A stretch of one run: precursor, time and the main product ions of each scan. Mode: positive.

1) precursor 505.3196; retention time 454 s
(150.060,6)
(209.110,7)
(221.131,7)
(235.086,9)
(275.202,7)
(335.216,12)
(447.269,21)
(487.302,8)
(503.277,10)
(505.312,100)

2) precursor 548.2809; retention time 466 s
(267.133,2)
(293.259,1)
(353.259,2)
(459.342,2)
(481.259,1)
(493.213,1)
(499.763,2)
(546.341,2)
(546.447,1)
(548.274,100)

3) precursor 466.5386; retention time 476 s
(131.071,5)
(185.040,4)
(189.090,5)
(279.195,5)
(436.259,7)
(436.430,4)
(438.262,4)
(444.991,5)
(463.786,5)
(466.534,100)

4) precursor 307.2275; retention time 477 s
(99.083,2)
(141.023,2)
(149.023,1)
(181.132,2)
(195.123,1)
(242.870,2)
(243.208,2)
(259.235,1)
(305.156,15)
(307.223,100)

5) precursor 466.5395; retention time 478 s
(109.106,94)
(175.147,92)
(185.031,79)
(242.287,81)
(260.230,81)
(317.862,87)
(340.684,100)
(388.886,92)
(427.054,92)
(464.282,91)

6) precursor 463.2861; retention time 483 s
(145.113,88)
(215.052,86)
(215.964,80)
(257.134,68)
(295.958,86)
(326.065,88)
(354.281,79)
(389.216,100)
(411.176,71)
(425.095,82)

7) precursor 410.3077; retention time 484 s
(123.113,6)
(172.123,6)
(203.022,7)
(220.950,6)
(266.132,8)
(271.162,6)
(357.138,8)
(386.210,7)
(388.203,8)
(410.302,100)

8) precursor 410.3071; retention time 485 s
(139.833,5)
(161.094,7)
(303.890,6)
(331.178,6)
(351.885,5)
(366.337,5)
(395.339,5)
(396.336,5)
(408.248,5)
(410.302,100)

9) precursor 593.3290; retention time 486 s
(172.124,77)
(196.053,75)
(300.999,78)
(333.166,78)
(335.232,80)
(541.287,75)
(576.354,94)
(583.366,77)
(590.428,100)
(591.408,94)

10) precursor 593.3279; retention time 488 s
(227.126,5)
(256.959,7)
(289.175,5)
(317.211,10)
(335.213,6)
(348.141,5)
(409.323,5)
(590.419,5)
(591.380,5)
(593.320,100)

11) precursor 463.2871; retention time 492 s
(142.008,96)
(220.929,81)
(226.964,88)
(239.159,83)
(401.667,83)
(428.240,100)
(443.191,85)
(453.796,96)
(461.286,92)
(461.328,83)

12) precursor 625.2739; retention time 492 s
(149.089,10)
(451.210,14)
(452.221,11)
(492.877,12)
(538.255,11)
(541.861,10)
(565.242,18)
(623.235,10)
(623.393,22)
(625.266,100)

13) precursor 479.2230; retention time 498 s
(280.184,4)
(347.073,4)
(373.235,6)
(398.301,7)
(399.304,4)
(455.945,4)
(476.308,6)
(477.223,5)
(477.317,4)
(479.217,100)

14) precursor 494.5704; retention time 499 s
(235.112,61)
(244.284,73)
(270.319,65)
(288.918,99)
(423.312,66)
(463.285,62)
(463.777,65)
(491.226,64)
(492.294,100)
(492.802,68)

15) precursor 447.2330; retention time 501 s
(105.077,77)
(169.041,86)
(187.057,93)
(207.009,80)
(259.107,77)
(279.076,100)
(279.190,79)
(348.227,77)
(439.083,77)
(445.259,77)

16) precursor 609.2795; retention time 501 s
(485.227,48)
(486.206,68)
(515.223,48)
(532.242,56)
(550.262,47)
(559.230,100)
(560.217,52)
(560.249,50)
(577.238,50)
(591.271,59)

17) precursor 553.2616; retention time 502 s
(135.001,34)
(157.067,34)
(163.133,39)
(226.952,34)
(269.043,44)
(303.106,41)
(415.868,48)
(419.178,50)
(506.810,37)
(551.351,100)

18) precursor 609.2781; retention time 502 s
(485.234,4)
(531.240,5)
(532.238,5)
(550.253,10)
(551.266,4)
(559.233,5)
(560.234,5)
(591.262,9)
(592.266,4)
(609.270,100)

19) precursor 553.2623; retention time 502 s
(68.920,6)
(303.134,12)
(415.860,8)
(419.187,15)
(419.346,6)
(420.084,7)
(463.388,5)
(550.255,6)
(551.353,21)
(553.257,100)

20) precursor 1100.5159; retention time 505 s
(554.260,11)
(561.354,8)
(569.227,100)
(570.234,21)
(571.227,20)
(656.381,7)
(785.320,8)
(867.351,8)
(968.821,8)
(1026.973,9)

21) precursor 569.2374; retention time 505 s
(158.966,95)
(226.950,94)
(257.160,45)
(294.936,47)
(362.928,100)
(394.290,43)
(430.913,58)
(431.835,43)
(503.816,43)
(560.212,46)

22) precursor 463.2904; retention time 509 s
(135.001,63)
(188.970,64)
(242.278,63)
(269.242,69)
(270.318,98)
(297.079,67)
(327.935,84)
(329.940,66)
(382.305,91)
(452.287,100)

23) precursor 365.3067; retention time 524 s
(105.084,9)
(111.117,7)
(145.104,7)
(158.961,15)
(191.989,8)
(226.949,16)
(227.952,7)
(249.095,8)
(363.157,9)
(365.303,100)

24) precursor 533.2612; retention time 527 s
(473.232,14)
(477.257,10)
(486.204,15)
(499.219,10)
(500.217,27)
(501.221,15)
(505.252,22)
(515.242,100)
(516.246,48)
(530.313,16)

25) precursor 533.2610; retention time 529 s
(473.232,3)
(486.205,2)
(487.249,3)
(500.220,5)
(501.224,4)
(505.261,2)
(515.241,31)
(516.245,13)
(517.251,4)
(533.254,100)

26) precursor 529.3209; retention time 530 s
(355.714,20)
(446.248,23)
(485.189,29)
(487.242,21)
(500.219,28)
(505.254,28)
(515.240,100)
(516.245,28)
(526.287,26)
(529.317,25)

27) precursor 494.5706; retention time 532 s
(133.090,3)
(139.064,3)
(158.965,3)
(226.954,7)
(270.308,3)
(288.917,4)
(289.925,2)
(362.929,3)
(463.278,5)
(494.564,100)

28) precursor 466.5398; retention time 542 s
(226.956,2)
(242.286,2)
(293.720,2)
(463.269,1)
(463.342,2)
(463.781,2)
(464.272,2)
(464.327,1)
(464.929,1)
(466.534,100)

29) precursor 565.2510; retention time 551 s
(158.963,37)
(226.951,100)
(239.208,26)
(309.244,31)
(362.924,46)
(430.915,36)
(452.224,25)
(504.239,46)
(505.250,31)
(537.260,38)

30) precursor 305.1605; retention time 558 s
(90.971,6)
(105.071,6)
(153.042,7)
(172.103,8)
(239.925,7)
(246.860,6)
(263.890,6)
(303.108,12)
(303.146,6)
(305.156,100)

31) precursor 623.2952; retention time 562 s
(489.228,14)
(503.252,11)
(515.235,11)
(545.251,82)
(546.264,23)
(547.270,12)
(573.245,22)
(574.251,12)
(605.273,20)
(623.287,100)

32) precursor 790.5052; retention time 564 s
(226.948,21)
(262.918,9)
(279.195,9)
(307.187,10)
(315.175,18)
(317.107,9)
(435.221,13)
(502.918,10)
(668.392,9)
(790.499,100)

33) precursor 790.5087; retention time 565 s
(158.961,93)
(226.947,100)
(332.258,45)
(387.031,38)
(430.789,57)
(466.537,41)
(594.390,41)
(655.080,45)
(788.031,39)
(788.539,38)

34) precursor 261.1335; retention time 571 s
(121.912,5)
(137.132,4)
(141.163,4)
(187.030,5)
(258.096,4)
(258.288,5)
(259.089,5)
(259.116,5)
(259.282,14)
(261.130,100)

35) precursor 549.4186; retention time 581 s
(173.088,5)
(175.092,4)
(273.113,4)
(279.920,5)
(362.931,4)
(367.240,4)
(492.539,7)
(504.252,5)
(533.420,4)
(549.412,100)

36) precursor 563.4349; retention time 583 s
(158.963,42)
(226.951,31)
(288.917,44)
(311.216,23)
(362.922,100)
(395.088,23)
(430.909,48)
(448.280,28)
(529.303,25)
(561.396,41)

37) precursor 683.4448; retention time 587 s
(159.127,81)
(226.947,100)
(243.129,93)
(265.958,86)
(275.170,96)
(409.880,81)
(546.967,93)
(679.193,89)
(680.672,82)
(681.422,89)

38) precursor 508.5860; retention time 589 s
(200.093,9)
(246.099,9)
(256.278,9)
(272.815,8)
(372.182,9)
(437.222,9)
(438.251,8)
(442.866,9)
(505.325,9)
(508.579,100)

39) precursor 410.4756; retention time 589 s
(186.223,8)
(197.003,8)
(226.947,13)
(260.857,8)
(319.302,8)
(359.253,10)
(405.700,8)
(407.297,8)
(408.286,9)
(410.473,100)

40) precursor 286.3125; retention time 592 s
(101.064,76)
(167.141,60)
(187.160,61)
(215.189,68)
(219.054,61)
(220.033,71)
(251.196,65)
(269.166,66)
(284.158,95)
(284.331,100)

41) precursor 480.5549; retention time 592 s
(105.907,6)
(144.079,7)
(231.044,6)
(242.281,6)
(251.070,6)
(258.303,5)
(279.190,35)
(447.259,6)
(478.273,7)
(480.550,100)

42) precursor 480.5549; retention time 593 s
(144.070,5)
(183.894,5)
(184.891,6)
(199.128,5)
(228.270,5)
(279.188,13)
(280.205,5)
(290.139,5)
(333.213,4)
(480.548,100)

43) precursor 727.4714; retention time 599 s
(184.891,78)
(226.952,100)
(230.918,67)
(252.876,75)
(321.025,86)
(412.154,70)
(420.888,100)
(447.262,65)
(482.802,79)
(644.888,71)

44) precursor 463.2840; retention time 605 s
(223.104,21)
(226.946,48)
(298.972,23)
(324.877,22)
(393.205,28)
(411.960,22)
(433.703,25)
(437.270,29)
(460.296,27)
(463.285,100)

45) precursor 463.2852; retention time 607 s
(173.078,88)
(198.957,75)
(298.061,100)
(325.814,84)
(393.294,77)
(394.270,88)
(396.352,86)
(418.270,98)
(431.281,98)
(461.163,80)

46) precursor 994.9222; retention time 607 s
(226.947,7)
(244.929,3)
(417.256,3)
(474.311,3)
(476.186,3)
(520.571,5)
(522.597,100)
(523.597,34)
(524.602,12)
(994.908,7)

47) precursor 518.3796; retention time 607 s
(270.311,26)
(305.128,98)
(306.133,29)
(361.189,82)
(362.194,26)
(417.257,36)
(473.315,100)
(474.318,58)
(475.321,17)
(516.513,21)

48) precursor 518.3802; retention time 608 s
(174.945,16)
(270.313,26)
(305.130,77)
(306.134,16)
(361.193,85)
(362.190,47)
(417.255,27)
(418.253,20)
(473.317,100)
(474.317,46)

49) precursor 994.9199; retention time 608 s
(226.951,5)
(301.176,2)
(410.164,2)
(417.258,3)
(517.022,3)
(521.581,3)
(522.595,100)
(523.597,43)
(524.603,14)
(566.889,3)

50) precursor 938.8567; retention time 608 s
(226.948,12)
(413.326,7)
(466.533,100)
(467.345,8)
(467.536,24)
(468.544,15)
(522.595,13)
(578.166,7)
(846.828,7)
(874.528,8)

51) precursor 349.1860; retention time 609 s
(167.028,6)
(247.154,8)
(315.136,7)
(318.161,6)
(347.122,7)
(347.168,6)
(349.181,100)

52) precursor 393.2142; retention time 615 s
(149.025,100)
(157.022,63)
(158.960,44)
(226.948,70)
(243.933,63)
(284.928,46)
(325.057,44)
(363.246,52)
(390.183,60)
(391.201,56)

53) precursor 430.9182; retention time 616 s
(109.100,9)
(158.963,51)
(184.888,12)
(226.951,100)
(318.865,10)
(415.255,15)
(428.225,12)
(428.285,11)
(429.281,13)
(429.321,18)

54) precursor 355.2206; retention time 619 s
(183.117,6)
(203.083,8)
(231.115,6)
(287.176,11)
(288.182,7)
(314.188,100)
(315.193,20)
(316.186,33)
(317.190,9)
(353.272,6)

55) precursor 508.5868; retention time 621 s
(174.919,6)
(199.092,5)
(270.308,8)
(284.230,5)
(284.324,7)
(437.236,7)
(492.558,5)
(506.529,5)
(506.564,8)
(508.581,100)

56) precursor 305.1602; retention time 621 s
(158.961,51)
(212.246,68)
(247.906,80)
(260.876,47)
(303.103,100)
(303.136,63)
(303.189,64)

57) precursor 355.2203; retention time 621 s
(203.082,17)
(289.269,13)
(290.183,12)
(314.190,100)
(315.190,47)
(316.188,59)
(317.189,17)
(352.360,16)
(353.275,13)
(353.363,27)

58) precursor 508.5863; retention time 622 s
(127.039,54)
(182.031,52)
(184.883,100)
(282.318,53)
(371.153,52)
(421.214,59)
(439.154,64)
(443.260,59)
(443.306,58)
(492.357,73)

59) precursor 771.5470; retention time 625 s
(158.961,41)
(226.949,90)
(362.926,48)
(430.911,100)
(498.897,61)
(566.885,52)
(634.871,42)
(701.392,33)
(702.398,31)
(769.436,37)

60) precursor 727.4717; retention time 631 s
(158.964,7)
(227.954,12)
(252.873,9)
(265.967,8)
(320.870,7)
(657.355,11)
(666.456,7)
(685.432,16)
(686.456,10)
(727.461,100)

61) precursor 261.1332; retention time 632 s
(101.003,2)
(182.940,3)
(203.091,3)
(257.101,4)
(258.101,3)
(258.284,8)
(259.077,7)
(259.107,3)
(259.283,4)
(261.130,100)

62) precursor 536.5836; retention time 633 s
(129.986,7)
(226.954,11)
(269.874,9)
(284.295,10)
(361.747,7)
(494.529,9)
(525.435,7)
(533.344,7)
(534.623,7)
(536.579,100)

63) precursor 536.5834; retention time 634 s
(156.135,49)
(213.177,53)
(231.939,49)
(265.961,100)
(284.291,77)
(285.799,48)
(297.206,53)
(401.935,85)
(430.905,50)
(453.781,76)

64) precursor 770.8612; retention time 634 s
(158.963,61)
(226.950,100)
(429.192,13)
(430.913,44)
(498.897,42)
(566.699,16)
(566.882,27)
(634.881,19)
(671.422,12)
(768.543,12)

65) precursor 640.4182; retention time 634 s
(151.108,12)
(226.948,23)
(227.003,12)
(269.200,12)
(283.261,12)
(371.148,11)
(569.319,14)
(577.381,12)
(638.684,11)
(640.410,100)

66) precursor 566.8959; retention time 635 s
(158.963,17)
(226.948,100)
(294.939,20)
(355.722,16)
(362.926,46)
(363.204,15)
(363.933,18)
(430.913,44)
(522.558,23)
(527.996,17)

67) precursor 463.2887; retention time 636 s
(122.093,25)
(127.147,13)
(157.117,14)
(227.955,16)
(242.285,15)
(326.889,14)
(379.935,14)
(425.321,14)
(460.794,15)
(463.286,100)

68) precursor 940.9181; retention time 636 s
(158.966,9)
(164.116,8)
(226.950,41)
(265.963,13)
(488.856,8)
(494.563,12)
(522.596,100)
(523.600,51)
(634.875,12)
(772.970,9)

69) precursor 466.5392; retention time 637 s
(129.981,8)
(149.026,11)
(215.088,10)
(242.242,8)
(265.955,13)
(413.817,8)
(463.279,17)
(463.783,22)
(464.782,8)
(466.533,100)

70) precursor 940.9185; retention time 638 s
(158.957,6)
(226.953,15)
(430.905,7)
(469.918,6)
(522.593,100)
(523.596,56)
(524.598,19)
(524.813,7)
(634.898,8)
(702.857,8)

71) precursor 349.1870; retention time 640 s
(160.132,100)
(225.825,86)
(282.841,81)
(303.153,81)
(331.767,84)
(346.968,86)
(347.143,91)
(347.217,79)

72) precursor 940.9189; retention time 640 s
(226.951,7)
(227.957,5)
(266.963,5)
(430.907,12)
(441.290,8)
(522.593,100)
(523.595,40)
(524.595,10)
(566.881,5)
(634.879,10)

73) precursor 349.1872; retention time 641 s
(151.096,100)
(160.125,76)
(172.120,61)
(213.049,73)
(214.962,63)
(232.970,73)
(237.951,61)
(282.139,95)
(344.689,60)
(346.153,90)

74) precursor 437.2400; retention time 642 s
(125.906,70)
(146.987,69)
(184.890,69)
(226.949,70)
(254.146,78)
(320.867,89)
(370.168,77)
(375.281,67)
(377.115,100)
(399.074,69)

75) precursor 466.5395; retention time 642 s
(128.951,33)
(129.983,59)
(150.038,34)
(226.952,69)
(265.965,76)
(283.180,43)
(362.919,35)
(463.272,100)
(463.770,55)
(464.292,37)

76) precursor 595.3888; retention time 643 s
(173.076,27)
(184.888,64)
(216.928,30)
(226.952,38)
(362.926,92)
(525.286,100)
(529.314,28)
(592.635,32)
(593.364,48)
(593.419,28)

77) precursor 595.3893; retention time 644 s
(173.079,15)
(179.817,11)
(226.948,17)
(252.876,14)
(282.311,15)
(362.936,13)
(509.264,11)
(525.289,18)
(593.634,16)
(595.385,100)

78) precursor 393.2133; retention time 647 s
(120.980,55)
(133.960,58)
(149.021,100)
(158.974,61)
(191.898,59)
(199.170,54)
(226.945,86)
(240.115,54)
(362.198,65)
(391.181,69)

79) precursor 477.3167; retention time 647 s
(179.070,70)
(226.954,54)
(254.280,59)
(270.315,60)
(319.220,63)
(371.166,67)
(441.263,56)
(475.303,100)
(475.444,57)
(475.479,67)

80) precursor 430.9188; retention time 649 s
(78.064,13)
(90.977,8)
(158.963,20)
(226.950,100)
(228.953,8)
(294.938,12)
(362.922,12)
(415.255,8)
(428.248,8)
(429.318,15)

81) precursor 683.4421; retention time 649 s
(156.992,74)
(226.952,100)
(253.202,94)
(311.290,71)
(352.123,79)
(430.912,78)
(441.267,85)
(476.193,84)
(574.726,66)
(681.475,75)

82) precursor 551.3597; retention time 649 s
(224.873,10)
(258.170,10)
(276.151,9)
(464.549,9)
(480.304,9)
(481.260,21)
(482.264,13)
(548.859,10)
(549.146,10)
(551.354,100)

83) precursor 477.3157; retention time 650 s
(193.083,86)
(209.048,100)
(228.267,80)
(265.175,88)
(270.973,80)
(337.149,79)
(362.935,84)
(396.154,79)
(441.265,86)
(444.299,95)

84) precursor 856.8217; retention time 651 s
(213.139,4)
(226.948,9)
(265.963,7)
(438.501,44)
(439.504,21)
(440.509,9)
(441.148,4)
(441.298,100)
(442.300,20)
(854.606,8)

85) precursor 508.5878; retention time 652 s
(226.964,2)
(254.286,2)
(270.320,3)
(437.244,3)
(438.236,2)
(441.298,13)
(442.300,5)
(505.323,2)
(506.560,2)
(508.582,100)

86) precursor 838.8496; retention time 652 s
(158.964,13)
(226.951,100)
(265.965,13)
(427.283,13)
(430.919,25)
(566.891,23)
(634.886,28)
(702.870,18)
(743.907,13)
(771.497,23)

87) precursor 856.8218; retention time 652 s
(173.126,8)
(226.952,21)
(430.916,11)
(438.502,100)
(439.509,35)
(440.224,8)
(441.300,85)
(442.304,39)
(537.910,10)
(842.835,8)

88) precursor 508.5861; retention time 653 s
(226.950,3)
(306.897,2)
(308.892,2)
(437.225,2)
(441.297,17)
(442.301,4)
(459.224,2)
(505.353,2)
(506.561,3)
(508.581,100)

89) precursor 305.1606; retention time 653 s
(134.971,5)
(139.972,4)
(149.021,5)
(212.234,4)
(219.982,4)
(231.127,5)
(289.130,3)
(303.106,15)
(303.140,11)
(305.157,100)

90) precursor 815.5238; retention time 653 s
(158.960,16)
(226.951,25)
(251.113,11)
(420.888,11)
(430.918,15)
(441.294,34)
(482.812,12)
(541.821,17)
(583.881,13)
(815.514,100)

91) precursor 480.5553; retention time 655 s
(184.888,15)
(254.279,16)
(330.717,13)
(441.220,13)
(441.296,100)
(442.296,39)
(452.245,13)
(477.310,19)
(478.433,14)
(478.775,16)

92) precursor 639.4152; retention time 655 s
(158.958,73)
(186.086,50)
(226.949,100)
(294.152,49)
(408.758,50)
(449.321,49)
(462.243,51)
(515.199,48)
(531.403,49)
(569.315,98)

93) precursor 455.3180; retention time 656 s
(221.142,100)
(254.289,74)
(279.854,80)
(282.321,74)
(305.090,73)
(330.173,83)
(375.254,71)
(439.274,88)
(453.237,88)
(453.290,80)

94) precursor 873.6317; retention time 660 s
(158.962,17)
(226.951,27)
(362.926,12)
(438.501,100)
(439.508,35)
(440.514,12)
(441.299,36)
(455.315,24)
(456.313,11)
(871.498,10)

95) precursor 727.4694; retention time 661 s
(158.968,9)
(226.952,11)
(252.875,8)
(311.190,7)
(320.863,17)
(486.345,7)
(592.818,16)
(685.437,19)
(707.489,7)
(727.464,100)

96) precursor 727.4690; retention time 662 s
(131.073,11)
(158.966,16)
(226.950,23)
(250.880,13)
(320.865,11)
(441.298,14)
(457.843,11)
(550.697,12)
(592.822,12)
(727.465,100)

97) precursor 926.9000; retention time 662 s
(226.950,32)
(362.934,11)
(430.914,14)
(494.564,100)
(495.568,58)
(496.573,10)
(508.578,15)
(509.576,11)
(787.854,9)
(859.530,13)

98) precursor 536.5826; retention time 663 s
(102.107,23)
(190.900,24)
(265.991,51)
(284.329,100)
(301.216,24)
(305.143,25)
(467.303,35)
(471.885,24)
(524.299,26)
(534.609,25)

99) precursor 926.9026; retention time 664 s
(226.980,100)
(318.914,39)
(456.916,38)
(457.333,33)
(499.376,39)
(503.503,36)
(522.667,67)
(660.876,40)
(792.002,37)
(924.125,47)

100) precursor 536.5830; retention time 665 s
(158.980,22)
(197.998,27)
(226.977,50)
(265.992,35)
(284.331,100)
(285.332,51)
(455.370,35)
(520.646,24)
(533.433,28)
(534.621,40)

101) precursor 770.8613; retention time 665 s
(158.982,44)
(226.979,100)
(227.979,26)
(265.988,29)
(294.978,31)
(362.970,56)
(430.965,79)
(498.958,29)
(566.958,31)
(634.954,47)

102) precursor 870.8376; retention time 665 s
(226.976,83)
(265.991,22)
(326.869,16)
(362.970,16)
(430.956,34)
(431.970,17)
(441.350,100)
(455.364,41)
(456.367,18)
(498.955,26)

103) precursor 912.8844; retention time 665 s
(195.999,21)
(226.975,100)
(297.012,21)
(362.972,41)
(441.354,33)
(455.390,22)
(524.879,26)
(605.979,23)
(844.934,23)
(910.738,22)

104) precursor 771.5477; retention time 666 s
(158.959,48)
(226.948,100)
(362.923,65)
(430.910,98)
(494.558,21)
(498.897,83)
(537.919,16)
(566.890,42)
(634.870,24)
(769.679,22)

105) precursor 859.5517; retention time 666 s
(122.105,21)
(158.963,55)
(226.947,56)
(301.169,25)
(388.841,22)
(438.501,100)
(439.501,54)
(441.294,34)
(455.319,22)
(494.557,28)

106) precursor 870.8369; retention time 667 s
(226.951,28)
(265.959,11)
(430.905,15)
(438.500,100)
(439.501,25)
(441.293,47)
(441.345,10)
(455.309,36)
(456.313,16)
(566.881,17)

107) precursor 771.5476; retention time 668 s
(158.963,20)
(226.950,100)
(265.959,17)
(362.925,66)
(430.913,77)
(498.898,33)
(499.905,13)
(566.890,24)
(634.883,17)
(702.859,13)

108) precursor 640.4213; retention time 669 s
(108.080,100)
(200.960,60)
(273.132,60)
(301.206,58)
(361.128,59)
(362.923,69)
(437.145,94)
(521.348,60)
(569.316,88)
(638.679,81)

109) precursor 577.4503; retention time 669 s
(107.074,27)
(158.966,26)
(303.140,29)
(324.328,28)
(403.088,30)
(492.559,28)
(536.573,100)
(573.826,30)
(575.326,27)
(575.384,40)

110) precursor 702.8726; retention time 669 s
(158.962,36)
(226.951,100)
(227.957,11)
(252.869,12)
(362.925,33)
(430.911,92)
(498.815,11)
(498.897,14)
(566.886,15)
(634.877,13)

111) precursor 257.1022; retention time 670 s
(123.073,100)
(123.115,74)
(138.089,69)
(173.112,77)
(187.040,81)
(207.095,58)
(213.159,63)
(219.211,63)
(239.141,58)
(255.156,73)

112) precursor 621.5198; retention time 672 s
(226.947,11)
(315.210,37)
(316.211,11)
(342.219,100)
(343.218,16)
(344.216,39)
(345.218,12)
(619.370,14)
(619.409,16)
(621.519,39)

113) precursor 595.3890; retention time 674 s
(441.215,15)
(456.841,12)
(497.280,100)
(498.282,43)
(499.284,14)
(525.288,14)
(553.340,47)
(554.343,11)
(592.399,11)
(595.382,92)

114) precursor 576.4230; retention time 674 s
(251.041,25)
(307.108,37)
(363.168,49)
(364.171,22)
(475.298,85)
(520.354,100)
(521.351,39)
(536.575,23)
(574.414,20)
(574.836,15)

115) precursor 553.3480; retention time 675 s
(441.214,5)
(487.116,3)
(497.279,100)
(498.282,36)
(499.286,5)
(500.275,3)
(550.626,8)
(551.355,35)
(551.831,4)
(553.353,3)

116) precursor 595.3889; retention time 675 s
(226.949,14)
(252.875,12)
(388.845,15)
(441.217,25)
(497.278,100)
(498.286,28)
(525.289,26)
(553.342,15)
(554.345,14)
(558.564,11)

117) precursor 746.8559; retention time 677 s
(158.959,19)
(226.954,18)
(317.218,16)
(472.910,17)
(474.456,13)
(675.442,13)
(743.519,16)
(744.505,40)
(744.819,22)
(746.847,100)

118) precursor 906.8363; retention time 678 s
(158.966,22)
(226.951,100)
(362.927,23)
(368.354,14)
(430.913,19)
(494.566,27)
(566.884,15)
(634.874,45)
(770.845,18)
(903.575,25)

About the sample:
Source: Cyanobacteria
Mass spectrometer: maXis
Preparation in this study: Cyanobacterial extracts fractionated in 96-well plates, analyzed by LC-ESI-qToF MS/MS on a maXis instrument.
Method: LC-ESI-qToF MS/MS, maXis
Study: Cyanobacteria
Accession: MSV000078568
